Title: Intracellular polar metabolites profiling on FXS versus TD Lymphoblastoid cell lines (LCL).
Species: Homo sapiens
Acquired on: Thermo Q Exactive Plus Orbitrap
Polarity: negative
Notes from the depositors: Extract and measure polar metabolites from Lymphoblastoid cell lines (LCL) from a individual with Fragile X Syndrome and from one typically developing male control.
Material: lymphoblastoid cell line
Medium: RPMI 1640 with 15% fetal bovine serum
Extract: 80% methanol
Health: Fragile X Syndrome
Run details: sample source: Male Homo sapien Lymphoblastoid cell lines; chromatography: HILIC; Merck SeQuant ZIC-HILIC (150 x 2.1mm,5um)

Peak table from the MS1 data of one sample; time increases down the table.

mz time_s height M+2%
140.071 530 4.9e4 -
223.073 530 3.8e4 -
197.118 530 3.8e4 -
337.079 530 5.2e4 -
122.019 531 9.5e4 -
130.040 533 3.2e5 -
105.045 533 3.1e5 -
147.067 533 2.9e5 -
189.077 533 2.7e5 -
108.019 533 2.6e5 -
110.035 533 2.4e5 -
162.066 533 2.3e5 -
172.062 533 2.2e5 -
177.077 533 2.1e5 -
198.078 533 1.9e5 -
146.071 533 1.5e5 -
134.071 533 1.4e5 -
190.073 533 1.4e5 -
166.061 533 1.4e5 -
138.066 533 1.3e5 -
210.078 533 1.2e5 -
116.024 533 1.2e5 -
216.089 533 1.2e5 -
152.046 533 1.1e5 -
214.073 533 1.1e5 -
225.089 533 1.1e5 -
158.046 533 1.1e5 -
94.003 533 1.1e5 -
138.030 533 9.5e4 -
122.027 533 9.4e4 -
178.061 533 9.3e4 -
108.055 533 9.1e4 -
162.078 533 8.6e4 -
76.003 533 8.6e4 -
196.062 533 8.3e4 -
135.055 533 8.2e4 -
212.094 533 8.0e4 -
183.067 533 7.9e4 -
96.055 533 7.9e4 -
120.019 533 7.9e4 -
151.050 533 7.9e4 -
200.094 533 7.9e4 -
119.060 533 7.8e4 -
76.987 533 7.7e4 -
191.093 533 7.6e4 -
98.035 533 7.5e4 -
199.073 533 7.5e4 -
174.066 533 7.4e4 -
243.100 533 7.3e4 -
124.028 533 7.3e4 -
176.046 533 7.2e4 -
165.077 533 7.1e4 -
156.056 533 7.0e4 -
135.067 533 7.0e4 -
211.073 533 6.9e4 -
137.046 533 6.9e4 -
205.072 533 6.9e4 -
104.024 533 6.7e4 -
164.082 533 6.7e4 -
102.018 533 6.5e4 -
84.019 533 6.5e4 -
204.089 533 6.2e4 -
110.043 533 6.0e4 -
169.051 533 5.7e4 -
158.035 533 5.7e4 -
193.072 533 5.7e4 -
156.066 533 5.0e4 -
213.078 533 4.8e4 -
185.046 533 4.7e4 -
240.089 533 4.6e4 -
189.040 533 4.5e4 -
141.030 533 4.3e4 -
135.019 533 3.8e4 -
334.126 533 2.2e5 3
474.147 534 7.9e4 -
203.093 534 6.0e4 -
217.083 534 3.9e4 -
229.012 534 3.9e4 -
173.008 536 1.1e5 -
125.899 536 7.3e4 -
236.077 536 6.9e4 -
102.987 536 4.5e4 -
141.055 536 3.7e4 -
404.105 536 8.1e4 -
115.039 537 2.7e5 -
224.023 537 1.3e5 12
190.017 537 1.3e5 -
111.008 537 1.2e5 -
122.019 537 1.0e5 -
122.030 537 6.6e4 -
466.003 537 6.5e4 14
194.905 537 5.3e4 -
162.040 537 4.1e4 -
448.005 537 1.0e5 -
466.124 537 5.0e4 19
112.039 538 3.2e5 -
78.958 538 3.0e5 -
259.023 538 1.3e5 -
90.932 538 5.6e4 -
175.024 538 4.9e4 -
140.965 538 3.7e4 -
421.066 539 4.3e4 -
487.100 539 4.1e4 -
122.028 540 9.4e4 -
125.899 540 6.7e4 -
232.010 540 4.8e4 -
80.964 541 2.4e5 -
213.015 541 3.9e4 -
162.959 541 3.9e4 -
323.029 543 1.1e5 -
122.019 543 8.9e4 -
99.007 543 6.1e4 -
172.105 543 4.2e4 -
131.035 544 3.5e5 -
101.059 544 3.4e5 -
136.050 544 3.0e5 -
129.018 544 2.4e5 -
80.973 544 6.5e4 -
98.035 544 4.5e4 -
199.097 544 4.3e4 -
159.030 544 4.0e4 -
628.058 545 3.2e5 4
617.060 546 4.9e4 -
481.167 546 4.3e4 -
639.045 546 3.9e4 -
650.039 546 4.4e4 -
136.050 547 2.5e5 -
122.035 547 2.4e5 -
91.039 547 2.1e5 -
112.050 547 1.4e5 -
303.035 547 1.2e5 -
495.183 547 5.1e4 -
416.967 547 4.4e4 -
398.956 547 2.6e5 -
380.945 547 4.4e4 -
508.987 547 4.1e4 -
268.916 549 1.5e5 -
357.000 549 9.2e4 -
125.899 549 7.6e4 -
258.038 549 5.2e4 -
460.087 549 4.8e4 -
98.965 550 3.5e5 -
613.140 550 3.1e5 -
476.075 550 8.9e4 -
122.019 550 8.0e4 -
190.972 550 6.5e4 -
144.974 550 5.1e4 -
156.110 550 4.5e4 -
174.946 550 4.4e4 -
157.116 550 3.9e4 -
154.050 550 3.9e4 -
246.968 550 1.9e5 -
511.108 550 1.4e5 -
253.050 552 3.7e5 5
324.946 552 7.0e4 -
94.992 552 6.5e4 -
166.050 552 4.6e4 -
141.055 552 3.9e4 -
233.078 552 6.2e4 -
203.067 553 8.6e4 -
229.083 553 8.5e4 -
194.905 555 1.1e5 -
105.935 555 7.1e4 -
125.899 555 6.7e4 -
404.105 555 2.7e5 3
377.086 555 1.3e5 35
466.124 555 6.4e4 -
131.035 556 3.3e5 -
136.050 556 2.4e5 -
74.992 556 2.2e5 -
116.927 556 1.9e5 -
172.957 556 1.6e5 -
162.959 556 9.2e4 -
240.871 556 6.2e4 -
205.072 556 5.0e4 -
135.067 556 4.4e4 -
203.057 556 3.7e4 -
211.073 556 3.7e4 -
234.872 556 3.8e4 -
180.957 557 7.1e4 -
208.934 557 6.9e4 -
140.965 557 5.6e4 -
237.871 557 4.6e4 -
76.990 557 4.3e4 -
167.057 557 4.1e4 -
238.870 558 4.0e4 -
134.864 559 1.7e5 -
347.040 559 9.5e4 -
125.899 559 6.4e4 -
193.035 559 5.7e4 -
102.987 559 4.6e4 -
235.953 559 4.5e4 -
117.927 559 3.8e4 -
180.029 560 9.9e4 -
176.941 560 7.9e4 -
158.943 560 5.8e4 -
136.039 560 5.3e4 -
160.024 560 5.2e4 -
146.060 560 4.4e4 -
193.123 560 4.3e4 -
87.019 560 3.7e4 -
259.013 561 5.6e4 -
485.102 561 4.4e4 -
140.011 562 2.9e5 -
130.997 562 1.1e5 -
238.910 562 5.8e4 -
261.029 562 9.4e4 -
439.086 562 9.2e4 -
336.887 562 7.8e4 -
314.893 562 4.2e4 -
229.012 563 3.2e5 -
434.864 563 8.7e4 -
122.031 563 5.9e4 -
152.001 563 4.5e4 -
125.060 563 4.4e4 -
108.044 563 3.9e4 -
326.989 564 1.5e5 -
532.827 565 5.6e4 15
434.851 565 5.2e4 -
182.996 565 4.3e4 -
412.870 565 2.6e5 -
94.003 566 2.9e5 -
228.089 566 1.3e5 -
132.019 566 1.3e5 -
115.014 566 1.0e5 -
255.101 566 9.4e4 -
213.078 566 8.5e4 -
223.073 566 7.7e4 -
224.094 566 6.6e4 -
230.068 566 6.3e4 -
190.061 566 6.1e4 -
270.111 566 5.4e4 -
197.894 566 5.3e4 -
231.100 566 5.3e4 -
608.838 566 5.2e4 -
253.084 566 4.6e4 -
246.100 566 4.3e4 -
197.118 566 4.1e4 -
176.927 568 1.3e5 -
122.019 568 1.1e5 -
136.961 568 1.1e5 -
510.846 568 7.5e4 -
199.097 568 4.9e4 -
101.034 568 3.9e4 -
93.008 569 3.7e5 -
123.055 569 3.6e5 -
110.035 569 3.6e5 -
189.077 569 3.5e5 -
390.901 569 3.4e5 -
149.046 569 3.3e5 -
187.062 569 3.2e5 -
125.034 569 2.9e5 -
173.046 569 2.9e5 -
119.024 569 2.8e5 -
160.051 569 2.7e5 -
146.035 569 2.7e5 -
198.078 569 2.4e5 -
164.046 569 2.2e5 -
184.062 569 2.0e5 -
116.024 569 2.0e5 -
138.066 569 2.0e5 -
150.030 569 1.9e5 -
190.073 569 1.9e5 -
152.045 569 1.9e5 -
214.073 569 1.9e5 -
166.061 569 1.8e5 -
158.046 569 1.8e5 -
225.089 569 1.7e5 -
120.019 569 1.7e5 -
178.061 569 1.6e5 -
228.089 569 1.6e5 -
139.050 569 1.6e5 -
488.878 569 1.5e5 -
213.089 569 1.5e5 -
212.094 569 1.5e5 -
80.962 569 1.5e5 -
205.072 569 1.4e5 -
108.055 569 1.4e5 -
188.057 569 1.4e5 -
200.057 569 1.4e5 -
241.084 569 1.4e5 -
134.071 569 1.4e5 -
161.082 569 1.4e5 -
436.828 569 1.3e5 -
159.030 569 1.3e5 -
191.057 569 1.3e5 -
151.050 569 1.3e5 -
174.066 569 1.2e5 -
398.886 569 1.2e5 -
96.055 569 1.2e5 -
193.072 569 1.2e5 -
229.084 569 1.2e5 -
204.089 569 1.1e5 -
237.089 569 1.1e5 -
415.846 569 1.1e5 -
118.950 569 9.9e4 -
170.046 569 9.9e4 -
191.093 569 9.5e4 -
185.046 569 9.3e4 -
243.100 569 9.0e4 -
244.084 569 8.8e4 -
232.084 569 8.8e4 -
267.100 569 8.5e4 -
239.105 569 7.7e4 -
240.089 569 7.7e4 -
119.035 569 7.2e4 -
108.032 569 7.2e4 -
586.854 569 7.1e4 -
165.040 569 6.6e4 -
269.116 569 6.1e4 -
252.100 569 5.8e4 -
257.116 569 4.9e4 -
535.786 569 4.5e4 -
234.099 569 4.4e4 -
269.079 569 4.2e4 -
244.120 569 4.1e4 -
271.095 569 4.1e4 -
264.100 569 3.9e4 -
235.073 569 3.9e4 -
253.121 569 3.9e4 -
126.055 569 3.9e4 -
132.029 570 2.4e5 -
135.030 570 1.6e5 -
610.800 570 1.5e5 -
183.067 570 1.1e5 -
534.805 570 9.3e4 -
140.976 570 5.4e4 -
251.105 570 5.0e4 -
416.842 571 3.9e4 -
480.982 572 2.7e5 3
178.939 572 2.2e5 -
136.948 572 1.7e5 -
174.946 572 1.5e5 -
356.999 572 1.2e5 -
198.917 572 9.3e4 -
316.869 572 7.1e4 -
152.926 572 5.7e4 -
514.825 572 5.4e4 -
437.177 572 5.2e4 -
241.012 572 4.3e4 -
397.890 572 4.0e4 -
97.434 572 3.8e4 -
75.007 573 3.2e5 -
308.058 573 8.1e4 -
416.851 573 7.1e4 -
122.031 573 6.8e4 -
141.127 573 6.1e4 -
552.959 573 5.0e4 -
107.043 575 3.5e5 -
95.024 575 3.5e5 -
114.018 575 2.3e5 -
138.030 575 1.7e5 -
160.062 575 1.7e5 -
146.054 575 1.6e5 -
230.991 575 1.6e5 -
111.055 575 1.6e5 -
133.059 575 1.2e5 -
200.094 575 1.2e5 -
122.019 575 7.9e4 -
242.105 575 7.5e4 -
199.073 575 5.7e4 -
167.057 575 4.8e4 -
213.015 575 4.7e4 -
330.880 575 4.7e4 -
133.023 575 4.6e4 -
282.111 575 4.2e4 -
139.075 575 4.0e4 -
80.964 576 2.5e5 -
72.992 576 1.1e5 -
277.033 576 1.0e5 -
182.996 576 9.4e4 -
510.860 576 8.0e4 -
532.842 576 7.0e4 -
193.123 576 5.5e4 -
145.086 576 5.4e4 -
274.025 576 5.1e4 -
147.055 576 5.1e4 -
136.039 576 3.9e4 -
161.045 578 3.1e5 -
87.007 578 2.6e5 -
275.022 578 2.0e5 -
155.070 578 5.4e4 -
141.018 578 4.8e4 -
632.783 578 4.8e4 -
454.839 578 3.8e4 -
71.012 579 3.0e5 -
238.977 579 1.1e5 -
395.130 579 6.2e4 -
364.944 579 5.4e4 -
630.819 579 5.0e4 -
123.021 579 4.8e4 -
199.001 579 4.5e4 -
156.066 579 3.9e4 -
338.989 581 1.3e5 -
150.979 581 1.2e5 -
625.948 581 3.8e4 -
165.018 582 3.2e5 -
96.965 582 1.9e5 -
122.019 582 8.9e4 -
205.072 582 8.8e4 -
